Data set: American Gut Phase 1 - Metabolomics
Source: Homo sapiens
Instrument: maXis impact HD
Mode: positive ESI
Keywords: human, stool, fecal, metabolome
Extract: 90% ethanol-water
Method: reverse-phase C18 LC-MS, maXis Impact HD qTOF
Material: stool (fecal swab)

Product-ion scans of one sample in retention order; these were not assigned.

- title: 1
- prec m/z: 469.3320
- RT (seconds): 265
[469.3271:100]
[467.2629:32]
[467.2118:21]
[451.3268:22]
[423.3264:21]
[407.3221:22]
[405.3112:33]
[299.2390:13]
[281.1880:15]
[249.1500:17]
[231.1757:15]
[219.1758:31]
[217.1558:24]
[201.1638:14]
[185.1290:16]
[173.1307:32]
[159.1157:27]
[157.0978:15]
[135.1176:17]
[133.0977:28]
[109.0986:13]
[80.0557:17]
END

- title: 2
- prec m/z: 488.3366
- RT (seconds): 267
[488.3361:100]
[486.3164:6]
[471.3335:5]
[470.3304:10]
[430.3278:4]
[429.3163:14]
[428.3168:45]
[426.2816:3]
[411.3121:5]
[410.3047:7]
[382.2794:3]
[381.2795:6]
[272.2097:2]
[271.2054:16]
[255.2058:2]
[186.1352:2]
[178.1204:3]
[165.0911:2]
[161.1317:8]
[159.1146:3]
[156.0987:2]
[121.0658:3]
END

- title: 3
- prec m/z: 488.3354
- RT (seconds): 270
[488.3386:100]
[486.3171:7]
[485.2809:2]
[471.3333:2]
[470.3277:6]
[430.3209:3]
[429.3197:8]
[428.3166:36]
[427.3045:2]
[426.2998:4]
[413.2555:2]
[411.3091:2]
[410.3034:6]
[381.2743:5]
[272.2081:6]
[271.2054:12]
[269.1912:2]
[253.1943:2]
[213.1648:2]
[165.0819:2]
[161.1304:8]
[121.0641:3]
END

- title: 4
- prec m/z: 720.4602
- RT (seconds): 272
[720.4581:100]
[717.4662:50]
[717.3752:11]
[451.2813:11]
[359.2517:11]
[349.2367:12]
[331.2267:25]
[314.1963:17]
[270.2073:14]
[252.1971:23]
[243.1500:14]
[234.1863:13]
[231.1336:14]
[230.1352:63]
[218.1572:11]
[212.1227:11]
[210.1480:14]
[155.0944:17]
[147.1187:11]
[125.0956:28]
[97.1050:16]
[88.0406:16]
END

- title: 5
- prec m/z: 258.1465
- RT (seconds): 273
[258.1479:100]
[226.1239:2]
[225.1129:2]
[216.1017:2]
[213.1580:2]
[212.1058:3]
[206.0009:2]
[202.0874:4]
[200.2013:3]
[199.0983:4]
[198.0907:10]
[196.0705:2]
[188.0719:2]
[185.0799:2]
[184.0747:11]
[170.0581:2]
[168.0794:3]
[162.0546:6]
[159.9627:2]
[158.0540:7]
[144.0706:2]
[144.0427:2]
END

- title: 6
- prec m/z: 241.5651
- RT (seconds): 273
[228.0336:9]
[199.0987:9]
[198.0912:30]
[190.0302:38]
[188.9715:8]
[188.0754:18]
[186.0915:9]
[185.0854:16]
[184.0717:41]
[182.0916:9]
[182.0464:9]
[173.0673:8]
[172.0744:70]
[171.0644:8]
[168.0801:10]
[160.0714:17]
[159.0669:100]
[142.1599:7]
[142.0673:42]
[133.0529:9]
[130.0669:8]
[101.0015:15]
END

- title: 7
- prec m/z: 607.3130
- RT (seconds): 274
[607.3082:36]
[605.3251:17]
[459.2343:13]
[385.7114:15]
[367.8669:12]
[337.1614:12]
[293.1844:77]
[291.1604:13]
[290.1528:12]
[289.1544:100]
[281.1031:17]
[272.1503:13]
[271.1492:23]
[250.8248:17]
[199.1174:13]
[187.1499:13]
[168.0981:17]
[144.0746:14]
[133.0794:15]
[89.0600:32]
[87.0463:18]
[80.0592:15]
END

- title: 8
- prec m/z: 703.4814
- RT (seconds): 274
[703.4855:100]
[701.5377:15]
[701.4680:65]
[701.3989:8]
[699.2849:9]
[684.2404:9]
[641.4747:8]
[544.1373:8]
[509.8819:12]
[481.2527:10]
[472.3373:18]
[434.1173:9]
[391.2413:12]
[363.1859:9]
[332.2544:7]
[331.2533:10]
[330.2335:10]
[245.1540:7]
[228.1336:8]
[204.1037:8]
[188.1078:13]
[133.0860:12]
END

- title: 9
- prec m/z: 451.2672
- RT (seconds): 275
[451.2663:100]
[449.2670:11]
[448.3042:9]
[435.3163:14]
[431.3123:8]
[391.2401:21]
[371.2206:10]
[349.2255:9]
[338.2162:8]
[313.2537:10]
[309.2542:13]
[295.2184:8]
[295.1588:7]
[258.1727:8]
[231.0677:7]
[225.0867:8]
[212.1366:7]
[199.1461:8]
[193.1603:9]
[131.9039:9]
[109.0976:14]
[96.0450:8]
END

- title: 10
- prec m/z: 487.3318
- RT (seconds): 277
[470.3362:1]
[429.3145:1]
[428.3177:7]
[410.3059:2]
[381.2783:2]
[271.2051:4]
[246.1752:1]
[245.1720:19]
[244.1687:100]
[242.1533:2]
[172.0742:1]
[161.1314:2]
[159.0653:2]
END

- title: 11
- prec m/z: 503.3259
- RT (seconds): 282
[503.3277:5]
[501.3065:3]
[467.3434:2]
[440.1383:2]
[311.1750:4]
[301.1234:2]
[272.2139:3]
[271.2051:3]
[262.1697:2]
[261.1653:15]
[260.1637:64]
[259.9365:2]
[245.1696:21]
[244.2338:2]
[244.1685:100]
[217.1214:2]
[173.0237:3]
[172.0744:7]
[159.1770:2]
[159.0634:2]
[113.0961:3]
[107.0878:2]
END

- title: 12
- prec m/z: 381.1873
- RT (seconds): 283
[381.1886:100]
[343.2304:6]
[340.2224:6]
[321.2598:5]
[321.1668:32]
[315.8730:5]
[301.0857:4]
[277.1990:4]
[263.2329:8]
[261.1009:4]
[259.0888:4]
[257.9334:6]
[196.1296:5]
[173.1252:4]
[161.1296:23]
[157.0670:4]
[145.0587:4]
[142.0860:6]
[140.0306:5]
[121.0993:16]
[119.0854:6]
[87.0416:4]
END

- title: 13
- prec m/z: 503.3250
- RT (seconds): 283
[470.2923:3]
[421.3235:3]
[387.0558:4]
[328.2530:3]
[320.6760:3]
[307.1470:3]
[305.2113:2]
[262.1839:3]
[261.1679:22]
[261.1212:3]
[260.1627:64]
[246.1738:6]
[245.1705:14]
[244.1694:100]
[243.8344:3]
[229.1634:3]
[219.1314:3]
[187.0944:4]
[161.1085:3]
[159.0685:3]
[149.0966:2]
[124.0891:2]
END

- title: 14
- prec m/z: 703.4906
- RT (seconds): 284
[703.4850:100]
[701.4709:55]
[700.8665:9]
[692.9047:7]
[524.2985:9]
[472.3401:8]
[397.2495:7]
[384.1500:9]
[383.2204:11]
[368.1752:8]
[332.2512:30]
[330.2361:19]
[327.1898:7]
[319.1811:11]
[274.9461:9]
[261.1660:7]
[260.1643:19]
[252.1854:8]
[199.1244:8]
[175.0759:7]
[147.1142:7]
[131.0837:9]
END

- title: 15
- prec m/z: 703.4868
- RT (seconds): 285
[703.4851:100]
[701.4778:40]
[700.8514:8]
[700.3365:9]
[683.4599:8]
[608.4214:6]
[507.3551:7]
[479.8038:6]
[472.3312:12]
[333.2547:10]
[332.2599:14]
[330.2351:8]
[297.2040:8]
[260.1653:40]
[221.1232:12]
[209.1141:6]
[206.0567:10]
[201.1604:6]
[186.0859:6]
[113.0655:8]
[107.0844:6]
[95.0879:7]
END

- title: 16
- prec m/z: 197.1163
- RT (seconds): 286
[197.1174:100]
[179.1060:2]
[172.9586:2]
[159.0612:2]
[141.0522:4]
[138.0650:2]
[137.0981:2]
[95.0841:2]
END

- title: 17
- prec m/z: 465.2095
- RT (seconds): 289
[465.2097:100]
[463.2545:10]
[462.2580:15]
[458.9974:7]
[447.8856:9]
[436.1096:7]
[410.1713:8]
[405.1895:35]
[345.1632:8]
[337.2254:8]
[328.1759:6]
[285.1480:11]
[276.2018:7]
[267.1620:6]
[245.2018:7]
[243.0937:7]
[179.1043:10]
[147.1124:6]
[145.1030:16]
[129.0667:7]
[121.0650:6]
[91.0537:7]
END

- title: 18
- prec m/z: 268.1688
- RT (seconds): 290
[268.1685:100]
[255.1638:2]
[253.0438:2]
[210.0809:2]
[200.1014:6]
[199.0964:19]
[198.0910:19]
[185.0780:3]
[184.0762:9]
[183.0646:6]
[180.0729:2]
[172.0764:6]
[159.0663:3]
[159.0445:2]
[149.0971:2]
[133.1011:2]
[128.0615:2]
[119.0853:2]
[110.1014:2]
[109.1045:2]
[95.0847:2]
[95.0134:2]
END

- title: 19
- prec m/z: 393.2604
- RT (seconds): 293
[393.2594:100]
[391.2673:6]
[391.2386:4]
[391.1723:5]
[377.2757:3]
[334.1670:2]
[317.2549:3]
[273.2279:6]
[255.1886:4]
[229.1962:3]
[227.2055:3]
[223.0315:3]
[212.1506:2]
[195.1458:2]
[189.1671:3]
[179.1402:2]
[173.0914:3]
[156.9328:3]
[149.0956:5]
[121.0971:2]
[107.0796:3]
[95.0865:4]
END

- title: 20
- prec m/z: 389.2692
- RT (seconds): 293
[389.2690:100]
[387.2518:21]
[371.2552:12]
[370.2435:13]
[369.2334:12]
[353.2440:18]
[347.2334:13]
[318.2518:13]
[317.2483:24]
[233.1482:13]
[229.1566:11]
[217.2105:12]
[217.1599:21]
[199.1506:11]
[195.1356:13]
[183.1132:11]
[161.1390:12]
[147.1147:17]
[133.0979:26]
[121.0627:16]
[119.0873:15]
[117.0683:14]
END

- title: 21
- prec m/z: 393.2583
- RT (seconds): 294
[393.2629:100]
[391.2652:7]
[391.2380:9]
[373.2750:18]
[356.2617:4]
[355.2622:9]
[346.2276:4]
[333.2420:5]
[327.2740:4]
[323.2157:4]
[313.1533:3]
[290.1575:3]
[289.2127:5]
[273.2180:7]
[261.1841:3]
[225.1680:3]
[193.1207:4]
[173.0938:3]
[147.0795:3]
[105.0654:3]
[96.0444:3]
[95.0836:7]
END

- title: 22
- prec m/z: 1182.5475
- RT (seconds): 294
[1182.5491:95]
[1180.5504:100]
[1180.4391:6]
[1179.5793:3]
[1179.4841:3]
[1154.7745:3]
[1138.5682:4]
[1059.2170:3]
[987.0317:4]
[944.5764:3]
[779.3568:3]
[717.3234:3]
[673.1970:5]
[490.3513:21]
[482.0869:5]
[480.0790:4]
[349.2520:8]
[348.2517:16]
[305.2654:3]
[266.9935:3]
[251.1406:5]
[218.0239:3]
END

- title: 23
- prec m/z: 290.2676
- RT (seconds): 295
[290.2688:100]
[288.2522:3]
[288.1925:4]
[287.1042:2]
[277.1248:3]
[271.0511:3]
[270.1283:3]
[250.2437:2]
[243.2495:8]
[242.2462:32]
[242.2223:2]
[231.1170:2]
[229.2301:2]
[228.2300:7]
[220.0955:3]
[191.0470:2]
[173.0118:3]
[141.0903:2]
[122.0788:16]
[106.0655:2]
[95.0835:3]
[84.0778:3]
END

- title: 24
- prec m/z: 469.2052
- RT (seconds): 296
[469.2024:95]
[467.2984:26]
[467.2249:100]
[466.2032:7]
[445.2204:6]
[437.2403:6]
[435.2556:10]
[426.2143:6]
[409.1845:9]
[408.2065:9]
[407.2011:9]
[349.1937:7]
[347.1865:9]
[313.2177:6]
[294.1481:6]
[177.1164:8]
[159.1208:9]
[147.1145:44]
[145.1013:6]
[133.0980:8]
[116.0724:6]
[91.0514:7]
END

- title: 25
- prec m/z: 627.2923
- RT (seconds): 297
[627.2946:73]
[625.3572:12]
[625.3162:16]
[625.0300:39]
[624.0363:100]
[623.0421:11]
[442.1593:10]
[441.1655:13]
[423.1564:27]
[299.2651:11]
[267.9402:11]
[263.1261:15]
[236.1004:10]
[235.1262:11]
[235.1044:13]
[207.0865:20]
[194.0971:22]
[190.0617:16]
[185.9482:17]
[180.0836:23]
[166.0906:10]
[107.0737:10]
END

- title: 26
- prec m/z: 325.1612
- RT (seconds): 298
[325.1610:100]
[323.1804:10]
[308.1863:8]
[278.1346:7]
[271.0424:7]
[265.1402:18]
[258.1386:6]
[251.0023:10]
[247.1346:6]
[245.0201:5]
[229.0466:6]
[219.1718:7]
[205.1177:5]
[205.0856:6]
[161.1261:7]
[159.0671:5]
[130.0777:5]
[128.0767:12]
[124.1154:10]
[98.9868:15]
[95.0864:6]
[86.0947:5]
END

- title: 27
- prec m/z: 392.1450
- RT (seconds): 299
[392.1453:100]
[390.2709:5]
[373.2734:8]
[364.1492:7]
[355.2654:4]
[317.1849:2]
[309.2595:2]
[255.1936:2]
[218.0775:4]
[216.0784:4]
[214.0636:6]
[201.0710:13]
[161.0579:15]
[150.0704:2]
[147.0442:15]
[136.0635:8]
[135.0592:81]
[134.0655:11]
[133.0637:99]
[115.0538:3]
[107.0496:5]
[97.0642:3]
END

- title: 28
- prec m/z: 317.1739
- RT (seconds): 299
[317.1742:100]
[315.2062:2]
[299.1638:3]
[290.3125:1]
[233.1485:2]
[220.1020:3]
[219.1010:8]
[184.0732:2]
[180.0702:5]
[179.0685:49]
[175.1080:2]
[163.1492:1]
[162.0639:3]
[161.0608:8]
[151.0729:4]
[149.0534:2]
[139.1146:1]
[134.0702:6]
[133.0645:9]
[123.0787:2]
[119.0858:1]
[117.0698:1]
END

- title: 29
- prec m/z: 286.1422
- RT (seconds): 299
[286.1436:100]
[284.1634:5]
[283.9896:3]
[266.0885:4]
[250.0067:3]
[220.0732:3]
[218.0943:3]
[202.0565:7]
[201.0531:68]
[196.0708:3]
[185.0772:3]
[184.0738:2]
[173.0582:10]
[172.0755:5]
[171.0419:11]
[159.1103:3]
[156.0810:3]
[143.0494:7]
[136.9301:3]
[135.0540:21]
[115.0544:13]
[86.1023:3]
END

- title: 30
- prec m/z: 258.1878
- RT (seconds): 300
[173.0797:12]
[172.0747:67]
[160.0703:10]
[159.0668:100]
[158.0601:6]
END

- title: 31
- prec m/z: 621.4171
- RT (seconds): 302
[621.4185:100]
[558.0129:30]
[540.0052:67]
[477.9905:25]
[475.9911:19]
[415.9734:12]
[413.9777:18]
[393.9686:21]
[351.9603:17]
[331.9531:23]
[309.9504:13]
[290.9260:17]
[289.9423:18]
[269.9343:15]
[267.9391:14]
[247.9331:16]
[246.9189:14]
[245.9360:27]
[229.9210:12]
[227.9261:15]
[212.9148:12]
[204.9718:11]
END

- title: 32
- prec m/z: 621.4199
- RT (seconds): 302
[621.4196:100]
[558.0164:17]
[540.0062:65]
[477.9914:17]
[475.9896:17]
[455.9877:15]
[415.9708:12]
[413.9725:17]
[393.9692:24]
[351.9583:19]
[331.9530:19]
[329.9552:11]
[290.9253:11]
[289.9433:15]
[269.9346:13]
[267.9398:12]
[248.9162:13]
[247.9292:13]
[246.9200:15]
[245.9348:18]
[229.9201:11]
[227.9263:16]
END

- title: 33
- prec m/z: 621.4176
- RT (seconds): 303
[621.4201:100]
[558.0140:13]
[540.0056:47]
[477.9890:14]
[475.9921:16]
[455.9866:11]
[413.9772:12]
[393.9696:22]
[351.9579:12]
[331.9543:15]
[290.9282:9]
[287.9465:12]
[274.9317:12]
[269.9364:11]
[267.9400:11]
[248.9161:8]
[247.9313:10]
[246.9210:8]
[245.9372:18]
[243.9423:8]
[229.9227:9]
[227.9273:9]
END

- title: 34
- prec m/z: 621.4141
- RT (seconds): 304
[621.4202:100]
[558.0213:22]
[540.0092:56]
[477.9917:18]
[475.9950:17]
[455.9879:10]
[413.9774:14]
[393.9690:21]
[331.9547:21]
[290.9255:10]
[289.9410:13]
[287.9479:14]
[274.9328:10]
[269.9355:10]
[267.9406:9]
[247.9315:12]
[246.9189:10]
[245.9383:15]
[229.9211:9]
[227.9252:11]
[225.9289:9]
[212.9152:8]
END

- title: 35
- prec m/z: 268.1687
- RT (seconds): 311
[268.1682:100]
[225.1134:1]
[224.1063:3]
[212.1016:1]
[211.0952:9]
[210.0903:23]
[198.0897:1]
[197.0816:3]
[196.0738:7]
[185.0820:4]
[184.0740:8]
[183.0668:9]
[173.0802:1]
[172.0744:4]
[168.0789:1]
[167.0753:1]
[166.0653:1]
[160.0743:1]
[159.0651:10]
[158.0590:2]
[145.0507:1]
[98.9824:1]
END

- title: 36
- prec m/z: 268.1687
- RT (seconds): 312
[268.1680:100]
[249.2199:1]
[224.1069:2]
[212.1043:1]
[211.0966:6]
[210.0908:16]
[199.0984:1]
[198.0917:2]
[197.0794:2]
[196.0750:5]
[186.0888:1]
[185.0812:3]
[184.0745:8]
[183.0673:6]
[172.0749:3]
[167.0743:1]
[160.0721:2]
[159.0676:8]
[158.0579:1]
[145.0505:1]
[135.1154:1]
[109.1011:2]
END

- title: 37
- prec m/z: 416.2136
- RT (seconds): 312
[414.3305:2]
[397.3091:2]
[379.2941:2]
[373.1260:1]
[325.1183:1]
[221.1531:3]
[187.1464:2]
[165.1010:1]
[163.1137:1]
[161.1356:2]
[147.0659:2]
[136.0823:3]
[135.0789:15]
[133.0646:4]
[129.0580:1]
[120.0878:12]
[119.0846:100]
[111.0464:3]
[108.0873:2]
[107.0827:2]
[85.0270:2]
[79.0631:2]
END

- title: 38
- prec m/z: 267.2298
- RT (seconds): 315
[267.2299:15]
[211.0974:23]
[210.0901:43]
[198.0899:24]
[197.0841:11]
[196.0738:17]
[191.1793:6]
[186.0884:5]
[185.0807:10]
[184.0741:43]
[183.0660:28]
[172.0746:28]
[160.0677:8]
[159.0675:100]
[148.8289:6]
[145.0528:9]
[135.1130:6]
[123.1168:5]
[111.0784:5]
[98.9830:12]
[95.0844:27]
[81.0678:8]
END

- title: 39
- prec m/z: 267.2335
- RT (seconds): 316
[267.2343:11]
[233.1988:6]
[231.2148:6]
[211.0975:25]
[210.0884:46]
[199.0935:8]
[198.0908:16]
[197.0803:8]
[196.0784:12]
[185.0774:16]
[184.0759:53]
[183.0666:21]
[173.0864:6]
[172.0733:28]
[170.0639:6]
[167.0700:5]
[159.0657:100]
[158.0574:9]
[145.0497:6]
[130.0656:13]
[123.1134:12]
[109.0993:9]
END

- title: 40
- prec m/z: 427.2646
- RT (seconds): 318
[427.2638:12]
[425.3399:4]
[425.2183:8]
[425.1292:6]
[411.2908:5]
[409.2716:4]
[408.2505:20]
[365.2065:5]
[315.2586:4]
[310.2740:4]
[286.2429:20]
[285.2410:100]
[271.1976:3]
[254.2473:12]
[229.2154:4]
[225.1477:4]
[216.0569:7]
[185.1321:5]
[145.1017:4]
[135.1162:4]
[109.0984:6]
[99.0798:5]
END

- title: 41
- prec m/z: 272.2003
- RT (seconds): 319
[272.1991:100]
[270.1822:33]
[254.2426:2]
[230.8575:1]
[199.0962:2]
[186.0891:4]
[185.0804:10]
[184.0756:21]
[183.1072:1]
[173.0812:6]
[172.0752:12]
[169.0831:1]
[168.0782:2]
[167.0717:1]
[161.0703:1]
[160.0702:5]
[159.0666:22]
[158.0504:1]
[155.0755:1]
[130.0629:1]
[127.0540:1]
[121.0648:1]
END

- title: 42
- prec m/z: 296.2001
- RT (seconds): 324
[296.2002:100]
[294.1811:2]
[228.1360:1]
[226.1223:3]
[224.1103:1]
[212.1069:1]
[210.0909:1]
[206.0757:1]
[199.0997:1]
[198.0907:3]
[197.0782:1]
[186.0906:1]
[185.0840:1]
[184.0802:1]
[183.0630:1]
[174.0860:2]
[173.0812:13]
[172.0750:45]
[160.0723:2]
[159.0676:10]
[157.0322:1]
[145.0508:1]
END

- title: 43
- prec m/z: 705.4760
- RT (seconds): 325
[375.2861:20]
[374.2753:17]
[373.2735:34]
[358.2820:30]
[357.2780:100]
[356.2656:26]
[355.2631:44]
[355.2074:3]
[338.2531:4]
[337.2478:21]
[319.2316:4]
[296.2070:4]
[272.1957:4]
[261.1890:3]
[249.1817:5]
[221.1490:4]
[207.1367:4]
[203.1772:4]
[191.1451:4]
[175.1466:4]
[149.1320:5]
[133.1007:5]
END

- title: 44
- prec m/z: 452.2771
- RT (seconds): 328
[452.2789:55]
[450.2489:4]
[434.2719:13]
[409.1713:3]
[397.3120:4]
[391.2219:9]
[389.1784:3]
[312.2614:27]
[311.2582:100]
[311.2174:3]
[288.2963:3]
[282.2783:9]
[280.2638:6]
[237.2215:6]
[227.1755:5]
[157.0153:3]
[141.1355:4]
[135.1132:3]
[125.0991:4]
[107.0886:3]
[99.0482:4]
[83.0782:4]
END

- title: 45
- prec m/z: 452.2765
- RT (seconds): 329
[452.2762:61]
[449.2786:3]
[435.2725:4]
[434.2672:24]
[427.1406:4]
[391.2133:6]
[369.1417:3]
[367.1989:3]
[312.2612:28]
[311.2583:100]
[283.2781:5]
[282.2725:12]
[280.2580:11]
[238.2252:4]
[237.2189:3]
[221.1569:4]
[216.0650:4]
[213.1644:4]
[173.1297:3]
[151.0742:3]
[142.0270:4]
[124.0132:5]
END

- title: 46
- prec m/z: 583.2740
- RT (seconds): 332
[583.2751:100]
[581.2949:71]
[580.3478:6]
[578.2964:4]
[539.1991:8]
[524.2602:11]
[523.2496:21]
[522.2798:5]
[521.2523:8]
[463.2321:16]
[462.2567:7]
[461.2502:10]
[401.2334:3]
[401.2068:3]
[278.1943:3]
[211.1488:5]
[205.1039:4]
[201.1620:7]
[197.1991:3]
[145.0961:3]
[135.1179:5]
[107.0862:4]
END

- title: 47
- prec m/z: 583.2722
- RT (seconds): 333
[583.2737:100]
[581.2917:87]
[581.2133:5]
[539.1999:8]
[524.2704:11]
[523.2527:32]
[522.2806:11]
[521.2738:18]
[464.2387:12]
[461.2473:26]
[403.2119:10]
[401.2269:6]
[343.1810:6]
[283.1658:7]
[264.2602:7]
[261.1899:5]
[245.1284:5]
[173.1324:6]
[136.0859:5]
[133.0976:8]
[133.0884:5]
[131.0889:12]
END

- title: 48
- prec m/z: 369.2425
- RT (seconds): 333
[369.2417:88]
[351.2345:24]
[346.2112:11]
[345.2088:30]
[327.2012:42]
[310.2831:9]
[269.1854:11]
[235.1652:9]
[215.1433:10]
[213.1265:11]
[189.1592:13]
[181.1186:10]
[159.0804:10]
[147.0767:18]
[135.1150:13]
[135.0817:10]
[131.0856:8]
[122.0691:12]
[121.1019:11]
[121.0628:100]
[119.0843:10]
[95.0830:14]
END

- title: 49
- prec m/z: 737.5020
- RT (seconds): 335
[737.5035:100]
[735.4180:2]
[734.3619:2]
[689.0745:2]
[681.3477:2]
[679.2993:3]
[658.3080:2]
[657.3125:4]
[619.2740:2]
[597.3494:2]
[559.3058:2]
[507.5385:2]
[393.2260:2]
[378.2562:2]
[369.2448:2]
[357.2054:2]
[297.1833:2]
[219.1181:2]
[199.1173:2]
[151.0742:2]
[149.1275:2]
[133.0814:2]
END

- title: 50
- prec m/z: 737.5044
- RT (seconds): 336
[737.5024:100]
[735.3245:2]
[734.8942:2]
[734.5407:1]
[699.0620:1]
[679.2869:2]
[666.3602:1]
[657.3096:2]
[621.4078:1]
[619.3185:3]
[600.6653:2]
[497.2468:1]
[405.2072:1]
[371.1610:1]
[298.1848:1]
[287.1375:1]
[238.0923:1]
[236.1702:1]
[231.1646:1]
[131.0819:1]
[121.1011:2]
[81.0738:1]
END

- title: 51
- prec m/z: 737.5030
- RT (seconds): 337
[737.5033:100]
[735.4901:2]
[734.3494:2]
[731.4011:1]
[696.3450:2]
[676.7650:1]
[619.2676:2]
[597.3286:1]
[561.3091:1]
[481.2970:1]
[477.2867:2]
[468.2807:2]
[425.2523:1]
[417.2245:1]
[315.1949:2]
[315.1444:1]
[309.2276:1]
[291.2186:1]
[171.1118:1]
[149.0266:2]
[118.0926:1]
[117.0931:1]
END

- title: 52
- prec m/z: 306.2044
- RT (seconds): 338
[306.2079:66]
[291.2620:5]
[289.2555:6]
[284.2609:7]
[275.1427:5]
[269.2073:4]
[253.0685:7]
[245.1680:8]
[244.1684:100]
[244.1181:6]
[241.1846:4]
[237.1107:6]
[230.1505:11]
[229.1431:31]
[187.0993:7]
[179.0843:6]
[163.1029:6]
[160.0635:5]
[148.1247:5]
[137.1329:4]
[129.0882:4]
[117.0320:7]
END

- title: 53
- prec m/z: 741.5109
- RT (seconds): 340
[739.5247:5]
[739.3987:8]
[739.3262:10]
[738.5078:18]
[737.4986:12]
[679.3047:6]
[372.2622:38]
[371.2562:100]
[371.1590:7]
[353.2484:17]
[335.2378:20]
[271.1678:4]
[253.1565:4]
[249.1855:9]
[219.1738:9]
[201.1245:4]
[181.1187:5]
[173.0943:9]
[161.0943:12]
[149.1289:4]
[147.0798:6]
[121.0629:54]
END

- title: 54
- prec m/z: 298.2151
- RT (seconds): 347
[298.2159:100]
[296.1998:8]
[282.2758:2]
[280.2627:1]
[217.1910:1]
[210.0904:2]
[200.1071:1]
[199.0996:1]
[198.0898:1]
[197.0758:1]
[196.0732:1]
[186.0860:2]
[185.0794:1]
[184.0760:1]
[175.1082:1]
[174.0821:1]
[173.0792:3]
[172.0743:18]
[160.0688:1]
[159.0669:11]
[158.0584:1]
[117.0654:1]
END

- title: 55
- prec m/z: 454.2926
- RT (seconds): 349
[454.2934:60]
[438.2906:2]
[437.2875:5]
[436.2808:19]
[394.2462:2]
[393.2406:8]
[315.2797:3]
[314.2770:19]
[313.2726:100]
[283.2791:2]
[282.2773:10]
[239.2384:1]
[216.0600:7]
[198.0525:1]
[155.0102:2]
[142.0235:2]
[109.1009:1]
[81.0699:2]
END

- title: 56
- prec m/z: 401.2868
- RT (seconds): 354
[401.2864:100]
[399.3580:3]
[399.3155:1]
[399.2552:1]
[298.3043:1]
[297.2970:2]
[296.2938:11]
[153.1635:1]
END

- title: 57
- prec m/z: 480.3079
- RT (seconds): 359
[480.3085:88]
[478.3692:6]
[463.3040:5]
[462.2973:35]
[427.3530:3]
[425.3329:2]
[419.2558:11]
[341.2904:5]
[341.1732:4]
[340.2921:25]
[339.2892:100]
[309.2962:5]
[308.2926:16]
[247.2423:2]
[216.0635:4]
[198.0512:2]
[178.1643:4]
[165.0867:10]
[142.0259:2]
[121.1000:3]
[98.9805:2]
[95.0829:5]
END

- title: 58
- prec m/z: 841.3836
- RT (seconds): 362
[841.3901:100]
[839.4122:25]
[837.4706:4]
[837.4011:6]
[782.3626:10]
[781.3686:26]
[779.3867:6]
[760.3907:4]
[722.3499:4]
[721.3381:17]
[719.3796:5]
[661.3267:5]
[601.2993:4]
[541.2820:7]
[502.2927:7]
[419.2775:4]
[339.2328:4]
[280.2138:7]
[279.2103:9]
[197.1348:5]
[171.1173:5]
[131.0840:5]
END

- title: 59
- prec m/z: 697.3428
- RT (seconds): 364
[697.3414:100]
[695.4721:3]
[695.3636:48]
[695.1169:3]
[693.4762:3]
[638.3171:6]
[637.3242:15]
[635.3392:10]
[578.3081:4]
[577.3035:8]
[575.3240:4]
[517.2874:3]
[515.2989:5]
[457.2566:4]
[302.3059:4]
[256.2173:3]
[255.2100:5]
[177.1100:3]
[133.0850:6]
[117.0681:3]
[89.0580:3]
[87.0418:3]
END

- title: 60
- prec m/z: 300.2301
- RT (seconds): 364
[300.2322:100]
[298.2150:64]
[298.1624:3]
[284.2919:11]
[283.2763:6]
[282.2790:17]
[281.2448:4]
[199.0984:4]
[198.0931:3]
[186.0891:10]
[185.0815:15]
[184.0737:21]
[173.0833:6]
[172.0749:9]
[159.0664:14]
[154.0678:3]
[135.1183:3]
[133.1014:3]
[127.1137:3]
[111.1147:4]
[109.1004:3]
[93.0685:5]
END

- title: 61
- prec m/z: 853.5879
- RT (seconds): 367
[853.5883:100]
[851.4342:2]
[850.6261:4]
[849.6237:2]
[713.4199:2]
[658.4608:3]
[657.7164:3]
[615.3438:4]
[613.3187:2]
[504.2686:2]
[497.3252:2]
[468.2876:2]
[465.2907:2]
[419.2747:3]
[291.2362:3]
[201.1611:2]
[199.1238:3]
[188.1003:3]
[183.1022:2]
[177.1115:4]
[171.1305:2]
[161.0956:2]
END

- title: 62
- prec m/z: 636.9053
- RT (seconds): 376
[636.9054:100]
[634.9308:23]
[634.4274:31]
[628.8918:17]
[628.3932:20]
[626.9147:10]
[626.4171:13]
[625.9156:16]
[451.2256:6]
[291.2323:15]
[265.1642:8]
[247.2055:9]
[243.1493:7]
[221.1367:14]
[199.1260:9]
[177.1117:27]
[155.0972:6]
[133.0842:45]
[121.0645:8]
[89.0582:32]
[87.0425:7]
[85.1015:8]
END

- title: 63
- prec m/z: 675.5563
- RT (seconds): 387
[375.2855:4]
[375.2532:3]
[357.2785:9]
[291.2278:4]
[284.2661:17]
[283.2612:100]
[266.2530:5]
[265.2508:19]
[247.2407:9]
[247.2047:3]
[213.1824:3]
[185.1499:3]
[177.1628:3]
[171.1370:3]
[167.1417:2]
[163.1453:2]
[153.1256:3]
[139.1104:3]
[135.1152:3]
[133.0851:5]
[89.0589:3]
[85.0988:2]
END
